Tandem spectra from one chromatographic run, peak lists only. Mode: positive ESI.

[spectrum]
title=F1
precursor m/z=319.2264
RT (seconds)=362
|m/z|Relative intensity|
|:-:|:-:|
|135.114|1609|
|156.099|2529|
|173.116|2585|
|191.943|345|
|207.140|2874|
|222.942|1954|
|225.163|2184|
|235.995|920|
|274.929|2988|
|275.075|1035|
|288.147|4656|
|293.124|1954|
|295.079|862|
|300.171|1149|
|307.161|2012|
|309.161|3218|
|317.179|1954|
|317.211|1552|
|319.226|10000|

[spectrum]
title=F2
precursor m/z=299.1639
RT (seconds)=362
|m/z|Relative intensity|
|:-:|:-:|
|91.919|7001|
|146.145|8202|
|165.163|7602|
|170.117|3801|
|191.186|7001|
|198.846|4000|
|201.026|7602|
|205.261|7999|
|209.194|9196|
|234.053|10000|
|264.145|4598|
|278.144|7602|
|279.233|6201|
|282.978|5000|

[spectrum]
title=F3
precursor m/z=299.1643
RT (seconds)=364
|m/z|Relative intensity|
|:-:|:-:|
|81.072|3181|
|83.047|3352|
|96.010|2159|
|115.078|2329|
|117.086|2783|
|121.101|2783|
|151.142|2443|
|179.182|1761|
|196.135|2500|
|228.169|2046|
|231.132|2159|
|232.118|1989|
|251.112|3181|
|258.259|2273|
|262.228|2159|
|263.247|2386|
|265.997|1875|
|266.835|1704|
|271.081|2386|
|277.972|1534|
|279.143|1591|
|280.155|3352|
|283.286|1307|
|296.173|1364|
|296.837|2046|
|297.240|2329|
|297.283|1761|
|299.162|10000|

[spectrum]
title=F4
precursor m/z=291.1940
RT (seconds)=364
|m/z|Relative intensity|
|:-:|:-:|
|134.964|2839|
|149.020|2532|
|167.032|2346|
|181.824|494|
|194.989|926|
|232.106|1914|
|289.147|1852|
|291.191|10000|

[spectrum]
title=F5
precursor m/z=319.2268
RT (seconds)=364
|m/z|Relative intensity|
|:-:|:-:|
|97.055|199|
|113.071|1755|
|135.058|1722|
|147.084|1324|
|151.096|1093|
|161.136|1490|
|174.120|1523|
|186.950|563|
|189.042|1225|
|218.157|1887|
|221.116|894|
|222.161|960|
|226.951|1854|
|229.089|2053|
|250.173|1357|
|255.162|828|
|256.234|1722|
|256.909|2053|
|257.174|2086|
|259.066|1192|
|281.107|1490|
|289.167|1556|
|299.193|994|
|301.210|2683|
|302.216|1589|
|319.225|10000|

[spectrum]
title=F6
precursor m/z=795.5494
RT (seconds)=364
|m/z|Relative intensity|
|:-:|:-:|
|99.080|1220|
|135.049|1088|
|167.901|1008|
|175.071|1300|
|203.180|1008|
|218.136|1141|
|258.180|1114|
|271.147|1088|
|313.288|1141|
|315.131|1486|
|318.235|1088|
|363.148|1167|
|365.133|1167|
|376.303|1300|
|391.204|1008|
|399.207|1326|
|405.723|1750|
|409.030|1035|
|440.272|1061|
|444.224|981|
|487.154|1061|
|504.772|1379|
|533.817|1194|
|539.401|1220|
|556.139|1114|
|574.767|1486|
|620.298|1167|
|632.754|1061|
|645.368|955|
|661.157|981|
|731.346|1035|
|764.425|1061|
|789.029|1141|
|792.566|1194|
|793.478|1432|
|795.542|10000|

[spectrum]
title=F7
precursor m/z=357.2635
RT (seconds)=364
|m/z|Relative intensity|
|:-:|:-:|
|89.070|994|
|93.069|1051|
|107.072|2927|
|121.101|1108|
|133.043|1733|
|137.065|1221|
|163.071|1421|
|183.128|824|
|186.024|1421|
|219.104|1392|
|239.075|824|
|243.127|1165|
|245.144|597|
|263.121|710|
|264.245|710|
|275.253|1051|
|279.173|511|
|299.170|1250|
|311.182|824|
|335.187|597|
|337.277|739|
|337.873|170|
|338.337|4319|
|339.347|1250|
|355.285|1108|
|357.263|10000|

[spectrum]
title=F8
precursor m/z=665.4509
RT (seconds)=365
|m/z|Relative intensity|
|:-:|:-:|
|151.115|2263|
|183.101|1810|
|194.165|1522|
|199.062|1482|
|245.088|1646|
|277.253|1687|
|287.186|1440|
|293.196|1687|
|319.219|1893|
|331.212|1646|
|337.215|1482|
|344.186|1975|
|355.277|1440|
|371.172|1729|
|381.168|1440|
|381.195|1522|
|394.326|1687|
|399.171|1564|
|456.302|1975|
|461.287|1852|
|463.198|2386|
|470.210|1440|
|475.278|1687|
|483.268|1810|
|488.428|2017|
|489.329|1852|
|509.291|2305|
|514.227|1729|
|552.258|1564|
|599.362|1810|
|602.404|1605|
|622.406|1564|
|663.352|1810|
|663.428|2715|
|663.469|1893|
|665.442|10000|

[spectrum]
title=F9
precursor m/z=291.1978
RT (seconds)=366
|m/z|Relative intensity|
|:-:|:-:|
|85.102|5999|
|101.092|8668|
|149.020|7833|
|151.091|6662|
|160.962|8499|
|161.063|6999|
|179.062|7833|
|191.035|10000|
|194.884|7497|
|203.027|7833|
|213.017|5333|
|214.040|6497|
|221.110|5000|
|225.073|6164|
|233.116|7833|
|252.956|5666|
|289.149|8499|
|289.343|7497|
|289.689|8499|

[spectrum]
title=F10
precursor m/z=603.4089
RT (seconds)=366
|m/z|Relative intensity|
|:-:|:-:|
|114.091|1366|
|149.129|1257|
|175.134|1202|
|192.109|1202|
|237.170|1311|
|257.816|1748|
|264.229|1147|
|277.180|1284|
|284.147|1202|
|297.245|1311|
|317.197|1202|
|332.201|1366|
|337.106|1202|
|345.838|1257|
|349.197|1175|
|367.279|1147|
|425.347|2732|
|455.283|1175|
|463.258|1093|
|467.291|1093|
|478.140|1175|
|524.315|1202|
|535.242|1066|
|558.322|1093|
|559.131|1175|
|559.324|1503|
|562.369|1175|
|563.036|1421|
|570.408|1503|
|572.838|1175|
|573.819|1175|
|584.387|1284|
|585.320|1421|
|596.760|1175|
|601.422|1639|
|603.402|10000|

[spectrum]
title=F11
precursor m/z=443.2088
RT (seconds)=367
|m/z|Relative intensity|
|:-:|:-:|
|142.941|2554|
|149.025|3213|
|149.103|2554|
|169.200|3870|
|177.125|3430|
|193.061|2408|
|241.100|4890|
|251.314|3503|
|267.147|3796|
|272.176|3066|
|275.979|2993|
|283.256|2263|
|299.268|2190|
|313.112|2482|
|324.324|2627|
|327.257|3357|
|329.203|2554|
|339.238|3284|
|351.080|2554|
|363.330|2482|
|364.252|2920|
|371.243|3577|
|373.253|2627|
|379.233|3870|
|381.724|2263|
|397.195|4087|
|401.212|2554|
|404.186|3066|
|407.218|2773|
|410.867|4233|
|417.212|2408|
|420.177|3213|
|428.191|3940|
|440.785|2408|
|441.149|2627|
|443.205|10000|

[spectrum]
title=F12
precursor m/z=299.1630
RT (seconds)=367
|m/z|Relative intensity|
|:-:|:-:|
|108.054|2727|
|113.094|1819|
|158.109|3030|
|167.140|1313|
|186.043|2070|
|188.097|1262|
|207.163|2273|
|232.928|2424|
|245.228|2172|
|256.139|1819|
|262.222|2021|
|264.242|2273|
|275.256|1717|
|282.273|2021|
|282.296|1868|
|299.162|10000|

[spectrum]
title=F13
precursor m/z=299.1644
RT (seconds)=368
|m/z|Relative intensity|
|:-:|:-:|
|97.069|3162|
|111.041|2452|
|122.014|968|
|123.126|3162|
|125.098|3421|
|127.117|2580|
|133.103|2194|
|150.976|2969|
|151.152|2259|
|158.186|2580|
|159.115|2839|
|161.134|2776|
|163.145|2645|
|166.988|2452|
|167.147|3421|
|171.141|2129|
|183.117|1549|
|191.175|2194|
|209.191|2000|
|222.040|3097|
|240.224|2839|
|245.085|1614|
|254.248|2259|
|257.142|1871|
|257.244|1549|
|275.164|2645|
|279.040|387|
|279.223|3291|
|281.248|2969|
|282.289|2065|
|283.008|1614|
|297.235|2839|
|299.166|10000|

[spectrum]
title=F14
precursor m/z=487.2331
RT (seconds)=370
|m/z|Relative intensity|
|:-:|:-:|
|125.060|2612|
|133.089|2161|
|142.103|2211|
|157.085|2261|
|179.110|1909|
|209.045|2010|
|211.060|2512|
|218.072|1909|
|221.978|2010|
|222.209|2161|
|245.107|2061|
|257.995|2612|
|289.205|2712|
|298.206|1959|
|298.279|2412|
|299.196|2161|
|335.213|3167|
|339.157|2161|
|365.136|2161|
|366.152|2111|
|383.155|3870|
|400.185|2412|
|401.180|3718|
|407.259|2362|
|407.331|2161|
|419.174|3215|
|421.185|2211|
|433.202|2010|
|443.212|2161|
|448.190|2010|
|454.291|2161|
|467.291|2161|
|468.767|2712|
|469.322|2462|
|485.289|3115|
|487.230|10000|

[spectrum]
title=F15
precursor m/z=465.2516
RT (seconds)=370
|m/z|Relative intensity|
|:-:|:-:|
|138.920|2008|
|155.100|2008|
|163.074|1855|
|177.178|1970|
|178.100|1515|
|187.084|1326|
|195.061|2273|
|199.110|1439|
|215.054|1477|
|227.203|1364|
|243.171|2349|
|245.194|1591|
|275.170|1553|
|303.249|1439|
|304.202|1439|
|307.963|1401|
|331.046|1970|
|332.898|1364|
|365.137|1553|
|369.176|1439|
|370.171|1780|
|383.190|1439|
|385.291|10000|
|386.291|1591|
|386.350|1401|
|415.188|1591|
|419.164|3181|
|420.183|1477|
|424.186|1401|
|431.275|1591|
|432.263|2008|
|437.189|1742|
|442.195|2349|
|444.193|1628|
|447.332|1401|
|463.273|1364|

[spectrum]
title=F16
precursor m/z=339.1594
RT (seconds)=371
|m/z|Relative intensity|
|:-:|:-:|
|94.131|555|
|112.115|1825|
|113.961|1587|
|125.029|1428|
|142.937|5356|
|149.093|833|
|153.056|2024|
|157.976|1825|
|159.106|793|
|162.118|2103|
|163.074|1746|
|163.122|1190|
|170.988|1666|
|211.204|2301|
|219.163|2024|
|233.031|1707|
|235.122|1587|
|247.241|1548|
|249.218|2183|
|252.137|1270|
|273.139|1270|
|283.085|1825|
|287.112|1786|
|292.866|1746|
|296.067|1548|
|299.165|2659|
|301.219|2856|
|301.844|1151|
|323.186|1310|
|337.109|992|
|337.321|1904|
|339.160|10000|

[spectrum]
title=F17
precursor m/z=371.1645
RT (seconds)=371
|m/z|Relative intensity|
|:-:|:-:|
|91.055|2150|
|119.046|1492|
|125.098|1974|
|163.147|1622|
|195.031|1710|
|198.956|1492|
|263.076|1710|
|266.101|746|
|279.243|1536|
|283.263|2983|
|284.275|2280|
|310.317|1492|
|324.321|1842|
|327.178|1140|
|328.204|1886|
|328.276|1886|
|331.180|1184|
|333.162|2280|
|342.664|2018|
|345.165|1886|
|345.210|1140|
|345.276|1492|
|346.208|1622|
|347.212|2192|
|347.241|1710|
|351.177|1140|
|353.196|2324|
|359.655|1360|
|369.165|1622|
|369.303|1140|
|369.348|1360|
|371.163|10000|

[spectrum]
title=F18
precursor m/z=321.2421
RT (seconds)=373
|m/z|Relative intensity|
|:-:|:-:|
|89.057|4324|
|96.059|2522|
|127.074|1532|
|135.058|4143|
|188.960|4233|
|190.774|3784|
|194.060|1532|
|247.075|2522|
|279.190|3604|
|297.064|4775|
|319.219|4685|
|321.243|10000|

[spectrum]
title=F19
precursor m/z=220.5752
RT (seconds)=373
|m/z|Relative intensity|
|:-:|:-:|
|106.034|10000|
|135.116|7443|
|161.091|8721|
|170.959|8934|
|175.108|10000|
|180.943|6807|
|197.008|7443|
|198.008|6594|
|200.051|8934|
|209.070|8082|
|215.018|10000|

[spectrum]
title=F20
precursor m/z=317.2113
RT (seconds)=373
|m/z|Relative intensity|
|:-:|:-:|
|99.042|1600|
|102.088|909|
|123.117|1055|
|164.854|945|
|166.026|1746|
|180.040|1273|
|224.915|1527|
|225.267|1600|
|227.005|1018|
|257.164|1891|
|271.127|1127|
|284.231|1854|
|294.164|1564|
|297.211|2109|
|306.186|2000|
|307.119|1382|
|317.208|10000|

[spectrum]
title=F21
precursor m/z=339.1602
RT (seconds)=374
|m/z|Relative intensity|
|:-:|:-:|
|97.104|3553|
|106.050|3553|
|121.875|2893|
|123.121|3721|
|142.939|10000|
|163.084|3553|
|164.976|910|
|171.115|2067|
|177.172|2893|
|193.207|3059|
|194.936|3967|
|195.078|3885|
|201.867|2479|
|217.153|2893|
|229.068|3639|
|243.090|3141|
|257.123|2397|
|279.130|4795|
|291.193|2067|
|295.189|4877|
|296.173|1901|
|299.158|6200|
|307.140|4463|
|318.175|2563|
|319.194|3307|
|319.674|3389|
|321.281|2811|
|323.183|4049|
|331.212|2315|
|337.113|3885|
|337.242|3967|

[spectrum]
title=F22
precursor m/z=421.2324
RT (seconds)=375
|m/z|Relative intensity|
|:-:|:-:|
|144.940|2180|
|146.978|2007|
|146.997|1592|
|151.113|1384|
|161.005|1730|
|184.092|1592|
|199.009|1246|
|202.800|1281|
|203.046|1730|
|221.058|2942|
|225.186|1626|
|227.983|1592|
|231.116|1869|
|241.993|1384|
|287.148|1454|
|288.904|1384|
|301.205|1454|
|321.141|2769|
|321.672|1211|
|322.139|1315|
|339.157|2041|
|339.190|1281|
|341.211|1522|
|341.271|4568|
|351.151|1454|
|354.169|1384|
|355.142|1349|
|355.221|1626|
|373.153|2145|
|373.307|1661|
|375.335|1349|
|385.225|1626|
|402.337|1661|
|411.258|2354|
|419.397|1246|
|421.232|10000|

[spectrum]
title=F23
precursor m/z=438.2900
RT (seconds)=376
|m/z|Relative intensity|
|:-:|:-:|
|86.106|2079|
|117.088|1686|
|118.096|1530|
|133.087|1960|
|191.115|1765|
|193.130|1804|
|198.981|1451|
|206.076|2040|
|229.282|1569|
|253.073|1412|
|255.108|1569|
|262.154|1843|
|263.108|1647|
|264.313|2000|
|266.214|2157|
|270.240|1726|
|307.154|1882|
|327.196|1804|
|334.052|2157|
|338.176|1726|
|340.719|1921|
|347.270|1647|
|356.192|2393|
|360.220|1647|
|385.213|1960|
|394.263|2040|
|395.164|1530|
|402.253|1765|
|404.010|1882|
|405.278|1608|
|407.824|2313|
|417.224|1490|
|419.144|1490|
|435.344|1412|
|436.270|1451|
|438.285|10000|

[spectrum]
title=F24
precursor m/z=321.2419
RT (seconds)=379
|m/z|Relative intensity|
|:-:|:-:|
|89.062|547|
|97.065|800|
|97.102|821|
|104.878|863|
|229.197|842|
|241.193|779|
|250.196|1221|
|256.212|716|
|263.228|800|
|265.138|1221|
|269.701|927|
|269.858|842|
|272.271|863|
|273.826|779|
|279.150|863|
|281.241|737|
|282.192|1116|
|291.207|989|
|293.165|863|
|296.170|842|
|299.129|1095|
|300.171|1221|
|303.176|779|
|303.249|1074|
|305.247|737|
|307.276|274|
|309.704|1263|
|310.155|947|
|311.197|927|
|319.219|674|
|319.262|821|
|321.240|10000|

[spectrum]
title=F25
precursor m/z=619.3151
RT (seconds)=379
|m/z|Relative intensity|
|:-:|:-:|
|82.044|3690|
|87.934|3280|
|133.085|4182|
|135.056|3361|
|184.074|3853|
|226.951|4182|
|245.131|2951|
|249.017|2951|
|249.146|3033|
|279.160|2788|
|287.145|3033|
|321.230|3606|
|335.144|4508|
|377.187|2951|
|397.318|4016|
|404.250|2869|
|455.148|2869|
|461.278|3280|
|461.359|4837|
|467.252|2951|
|475.152|3443|
|499.361|10000|
|500.372|6804|
|511.106|2951|
|518.353|3114|
|539.077|3280|
|540.417|4345|
|548.250|3033|
|571.549|3280|
|575.903|2869|
|577.665|3443|
|579.335|3524|
|581.338|2869|
|595.352|3690|
|617.315|3853|
|617.374|6147|

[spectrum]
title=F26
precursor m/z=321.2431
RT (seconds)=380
|m/z|Relative intensity|
|:-:|:-:|
|96.057|203|
|101.021|1458|
|110.100|779|
|117.000|1967|
|158.051|1694|
|200.209|1593|
|203.038|1864|
|208.944|1593|
|211.129|2576|
|225.103|949|
|247.091|1322|
|254.898|1220|
|263.244|814|
|264.171|1288|
|298.076|1119|
|303.228|1356|
|304.202|1593|
|305.194|1458|
|319.219|1492|
|321.240|10000|

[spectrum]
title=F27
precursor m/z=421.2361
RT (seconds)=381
|m/z|Relative intensity|
|:-:|:-:|
|99.005|7040|
|127.108|3379|
|129.104|6198|
|146.978|4506|
|149.020|7040|
|154.931|6337|
|175.129|5773|
|183.058|3520|
|183.125|3802|
|196.129|5916|
|198.988|6055|
|203.092|5773|
|203.140|7465|
|275.150|6901|
|289.106|3942|
|294.228|4788|
|309.207|4366|
|319.205|6337|
|321.140|10000|
|321.665|8308|
|323.190|4788|
|337.241|6337|
|360.843|5070|
|374.353|5634|
|376.318|4788|
|376.391|6901|
|379.849|4930|
|389.809|7744|
|403.274|5209|
|404.190|5916|
|419.189|3663|
|419.272|7326|

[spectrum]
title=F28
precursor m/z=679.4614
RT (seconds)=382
|m/z|Relative intensity|
|:-:|:-:|
|121.064|2893|
|191.068|3389|
|243.065|3718|
|279.220|4875|
|283.229|2810|
|287.148|2644|
|322.243|4214|
|329.102|4133|
|333.224|3140|
|335.224|2810|
|339.157|4214|
|362.239|2644|
|365.136|3472|
|369.222|3057|
|382.116|4050|
|399.286|3140|
|426.251|4050|
|452.254|2810|
|479.197|3884|
|483.058|3057|
|485.360|3057|
|529.327|4712|
|558.877|4133|
|573.947|3884|
|579.387|2810|
|583.441|3306|
|589.315|3389|
|610.495|3801|
|610.696|2810|
|633.034|3306|
|645.383|4463|
|664.372|2810|
|666.422|3057|
|676.439|3967|
|677.461|3635|
|679.456|10000|

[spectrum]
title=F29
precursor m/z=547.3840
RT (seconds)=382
|m/z|Relative intensity|
|:-:|:-:|
|121.845|995|
|127.148|1290|
|167.104|1371|
|219.145|1022|
|219.213|1183|
|236.169|1237|
|245.069|941|
|258.106|914|
|274.106|1317|
|305.146|1075|
|313.210|1237|
|341.120|1022|
|355.217|1075|
|367.268|1398|
|371.219|1210|
|381.226|1049|
|384.199|914|
|389.211|1263|
|401.710|1317|
|406.268|1156|
|413.188|1156|
|415.183|1505|
|430.251|1049|
|447.294|995|
|448.274|914|
|448.767|1049|
|461.278|1102|
|467.325|1102|
|469.395|1022|
|496.349|1639|
|517.846|941|
|526.344|941|
|527.385|1102|
|545.299|941|
|545.332|2205|
|547.379|10000|

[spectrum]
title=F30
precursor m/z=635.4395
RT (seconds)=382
|m/z|Relative intensity|
|:-:|:-:|
|115.076|3967|
|117.093|3389|
|184.109|3140|
|185.149|3223|
|235.198|4958|
|237.166|3967|
|237.234|3555|
|251.156|3140|
|251.210|2976|
|253.070|3801|
|282.256|4050|
|283.202|3884|
|295.205|2976|
|301.150|4133|
|311.305|3635|
|315.195|2976|
|335.133|3057|
|342.830|3884|
|349.186|3967|
|349.212|3306|
|365.133|3472|
|366.129|4133|
|407.210|4050|
|411.221|3306|
|437.189|3223|
|482.057|3472|
|589.272|3223|
|592.361|3635|
|597.459|3306|
|597.950|3389|
|606.844|3389|
|632.379|3801|
|633.004|3801|
|633.244|4629|
|633.361|3718|
|635.435|10000|

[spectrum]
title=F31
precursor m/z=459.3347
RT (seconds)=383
|m/z|Relative intensity|
|:-:|:-:|
|99.046|1014|
|133.094|1233|
|136.119|1288|
|136.921|1260|
|143.079|1096|
|145.096|1288|
|164.923|959|
|175.132|1315|
|215.080|1288|
|219.113|1041|
|260.149|1616|
|273.115|1123|
|276.111|1151|
|302.857|1398|
|303.193|1151|
|319.116|931|
|330.268|1069|
|331.104|1233|
|351.225|1260|
|359.168|1534|
|373.238|1233|
|389.189|1014|
|395.188|1041|
|414.309|959|
|417.241|1151|
|418.131|1069|
|423.430|1178|
|434.208|959|
|436.246|931|
|443.307|1014|
|443.755|1479|
|453.172|931|
|456.192|1014|
|457.225|1096|
|457.365|1233|
|459.328|10000|

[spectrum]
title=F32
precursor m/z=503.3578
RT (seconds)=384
|m/z|Relative intensity|
|:-:|:-:|
|97.096|1588|
|99.040|1545|
|143.110|2146|
|187.149|2231|
|203.021|2576|
|214.116|1459|
|231.116|2103|
|239.094|2489|
|245.138|1503|
|261.118|1674|
|261.247|1803|
|267.166|1888|
|300.888|2189|
|314.278|2318|
|355.244|1631|
|375.162|1760|
|377.237|2446|
|419.185|1503|
|434.237|1545|
|460.181|1545|
|472.966|1803|
|478.292|2404|
|484.383|1888|
|485.172|2146|
|485.277|1760|
|485.395|1888|
|487.518|1674|
|488.036|1631|
|497.211|2061|
|498.208|1588|
|499.198|1545|
|499.669|1545|
|500.223|1888|
|501.305|2446|
|501.365|1674|
|503.353|10000|

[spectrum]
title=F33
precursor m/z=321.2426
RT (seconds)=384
|m/z|Relative intensity|
|:-:|:-:|
|86.107|1708|
|99.046|1042|
|159.116|1417|
|161.134|1833|
|201.918|1750|
|236.157|1750|
|241.956|1250|
|245.736|792|
|249.165|1625|
|257.270|1459|
|275.151|1583|
|277.101|1917|
|277.190|2583|
|301.092|1792|
|301.143|1583|
|301.219|2375|
|302.214|1583|
|303.221|1625|
|307.161|1666|
|319.227|2084|
|321.242|10000|

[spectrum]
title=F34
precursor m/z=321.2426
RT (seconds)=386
|m/z|Relative intensity|
|:-:|:-:|
|155.058|3088|
|202.866|1617|
|222.989|2279|
|227.062|2500|
|231.101|3088|
|234.025|2793|
|261.074|2942|
|269.016|3604|
|277.190|3457|
|280.231|3015|
|294.144|3381|
|295.062|2720|
|297.064|2354|
|301.205|5439|
|303.224|2793|
|305.230|3530|
|316.726|3604|
|319.228|2279|
|321.240|10000|

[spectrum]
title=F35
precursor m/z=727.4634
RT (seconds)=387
|m/z|Relative intensity|
|:-:|:-:|
|89.062|526|
|131.110|483|
|136.070|526|
|147.121|634|
|163.026|473|
|201.139|602|
|214.125|526|
|216.094|537|
|265.164|483|
|276.135|473|
|287.240|505|
|297.242|494|
|331.173|526|
|333.279|505|
|365.221|515|
|376.214|515|
|383.182|645|
|400.301|505|
|419.222|623|
|444.309|473|
|448.309|483|
|486.351|505|
|560.750|612|
|565.319|515|
|568.240|537|
|606.350|462|
|641.352|1267|
|649.455|902|
|656.314|548|
|662.631|645|
|663.335|741|
|664.404|462|
|693.936|483|
|708.075|623|
|723.436|473|
|727.461|10000|

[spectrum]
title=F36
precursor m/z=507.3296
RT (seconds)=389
|m/z|Relative intensity|
|:-:|:-:|
|89.059|775|
|111.035|775|
|187.000|608|
|188.075|608|
|197.131|623|
|227.203|745|
|237.216|699|
|240.909|699|
|246.129|577|
|254.953|729|
|255.089|577|
|263.238|593|
|268.195|669|
|303.083|684|
|309.277|669|
|315.195|669|
|319.219|729|
|338.206|775|
|360.296|577|
|392.473|608|
|400.257|608|
|409.796|577|
|417.225|958|
|421.210|1110|
|435.221|806|
|448.347|593|
|468.315|623|
|468.801|684|
|469.336|669|
|491.536|988|
|504.277|638|
|504.344|654|
|504.360|623|
|504.813|729|
|505.306|1367|
|507.326|10000|

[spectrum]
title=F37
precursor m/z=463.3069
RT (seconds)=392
|m/z|Relative intensity|
|:-:|:-:|
|107.069|273|
|135.045|306|
|156.110|360|
|161.137|253|
|165.125|313|
|166.090|246|
|191.107|266|
|193.985|313|
|216.085|260|
|220.933|306|
|235.125|327|
|249.143|353|
|254.144|360|
|296.102|273|
|312.022|280|
|312.803|260|
|331.166|253|
|337.223|313|
|349.205|253|
|350.179|266|
|350.265|273|
|365.145|306|
|367.231|333|
|375.178|293|
|377.193|626|
|379.199|253|
|400.743|260|
|403.284|280|
|414.674|346|
|420.196|327|
|438.193|306|
|442.387|253|
|453.250|273|
|458.230|293|
|461.225|327|
|463.304|10000|

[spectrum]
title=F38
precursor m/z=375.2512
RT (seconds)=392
|m/z|Relative intensity|
|:-:|:-:|
|135.075|930|
|163.066|930|
|165.102|317|
|201.091|771|
|212.969|884|
|230.220|975|
|245.067|1088|
|246.073|771|
|254.192|952|
|258.881|567|
|264.239|1134|
|265.252|748|
|267.938|136|
|304.189|884|
|313.172|930|
|319.223|612|
|332.187|567|
|339.224|907|
|340.082|612|
|340.827|499|
|342.065|476|
|355.248|1043|
|366.690|1066|
|367.307|476|
|373.217|907|
|373.281|793|
|375.252|10000|

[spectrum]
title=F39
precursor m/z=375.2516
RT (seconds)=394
|m/z|Relative intensity|
|:-:|:-:|
|121.097|792|
|152.154|616|
|171.076|475|
|200.150|828|
|226.921|669|
|234.961|1057|
|239.174|722|
|261.913|282|
|263.109|704|
|269.056|775|
|275.131|475|
|289.158|1057|
|301.019|475|
|309.026|334|
|319.229|1021|
|320.119|458|
|334.242|651|
|336.719|669|
|340.849|775|
|341.245|246|
|350.209|722|
|353.193|722|
|373.166|616|
|375.249|10000|

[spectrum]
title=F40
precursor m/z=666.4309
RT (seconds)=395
|m/z|Relative intensity|
|:-:|:-:|
|89.057|3128|
|177.114|3687|
|184.073|10000|
|185.071|2794|
|188.146|2515|
|211.101|2905|
|223.135|2737|
|229.111|3353|
|233.168|2794|
|240.138|2569|
|265.803|2458|
|306.152|2290|
|319.213|2403|
|321.166|3017|
|337.103|3576|
|355.076|2235|
|366.292|2290|
|407.043|3800|
|473.131|3074|
|514.828|2569|
|517.299|3912|
|535.248|2235|
|555.053|3017|
|571.336|3017|
|585.359|2626|
|602.269|2849|
|658.405|2905|
|663.398|4023|
|663.452|7210|
|663.486|7097|
|663.923|4525|
|663.959|3074|
|664.348|2290|
|664.451|4639|
|664.510|2683|
|664.841|2290|

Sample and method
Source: Homo sapiens
MS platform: maXis
Extract: ethanol-water (1:1)
Method: C18 reverse phase, ESI positive, maXis
Material: mobile phone surface swab
Title: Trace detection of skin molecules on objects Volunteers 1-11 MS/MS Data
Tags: proteomics
